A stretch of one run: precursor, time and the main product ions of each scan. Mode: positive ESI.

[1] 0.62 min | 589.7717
strong (>30%): 366.1410 204.0880 138.0531
medium (5-30%): 508.7375 448.2408 234.1159 217.0839 186.0736 168.0681 91.0399

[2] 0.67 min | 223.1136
strong (>30%): 176.1055
medium (5-30%): 158.0986 130.0658 120.0824 118.0643
weak (<5%): 177.1022 127.0863 119.0732

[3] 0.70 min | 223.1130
strong (>30%): 176.1073
medium (5-30%): 223.1151 177.1099 158.0950 120.0814
weak (<5%): 159.0976 144.0782 143.0725 119.0714

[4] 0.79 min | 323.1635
strong (>30%): 176.1053
medium (5-30%): 313.6806 295.9445 281.8939 277.1592 207.0076 177.1098 175.8280 115.0758 104.0462

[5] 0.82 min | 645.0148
strong (>30%): 645.0101 519.8431 126.0578
medium (5-30%): 622.0529 565.3590 553.8605 509.6761 487.4504 465.5192 421.2848

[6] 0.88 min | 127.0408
strong (>30%): 127.0390 84.9604
medium (5-30%): 120.9983 112.9764 109.0659 102.9703 102.9482 97.9687 83.0872
weak (<5%): 109.0283

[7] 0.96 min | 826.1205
strong (>30%): 622.0302 205.0977 188.0705
medium (5-30%): 644.0091 623.0274 510.0214 206.0935 205.0650 203.0576 189.0766

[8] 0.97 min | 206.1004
strong (>30%): 188.0706 146.0604
medium (5-30%): 189.0728 159.0906 144.0802 143.0741 132.0807 118.0682
weak (<5%): 170.0581 147.0618

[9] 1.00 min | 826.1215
strong (>30%): 623.0347 622.0297
medium (5-30%): 798.9879 644.0187 242.7800 206.0924 205.0956 205.0750 203.0533 188.0671

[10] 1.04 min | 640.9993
strong (>30%): 641.0016 620.8644 602.0164 574.3518 525.0507 386.3969 353.4384 319.9537 244.0310 205.0961

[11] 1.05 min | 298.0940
strong (>30%): 136.0616
medium (5-30%): 296.1796 292.9431 283.1815 250.0612 216.0172 209.0652 157.0214 137.0676 110.1058

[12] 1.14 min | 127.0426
strong (>30%): 127.0397 84.9609
medium (5-30%): 120.9839 113.0333 111.0770 108.0460 102.9708 99.9761 85.0574
weak (<5%): 86.9657

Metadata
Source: Homo sapiens
Acquired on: impact
Clinical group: healthy
Time: day 0
Material: feces
Extract: ethanol-water (9:1)
Method: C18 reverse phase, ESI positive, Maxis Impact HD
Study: Malawi Legume Study
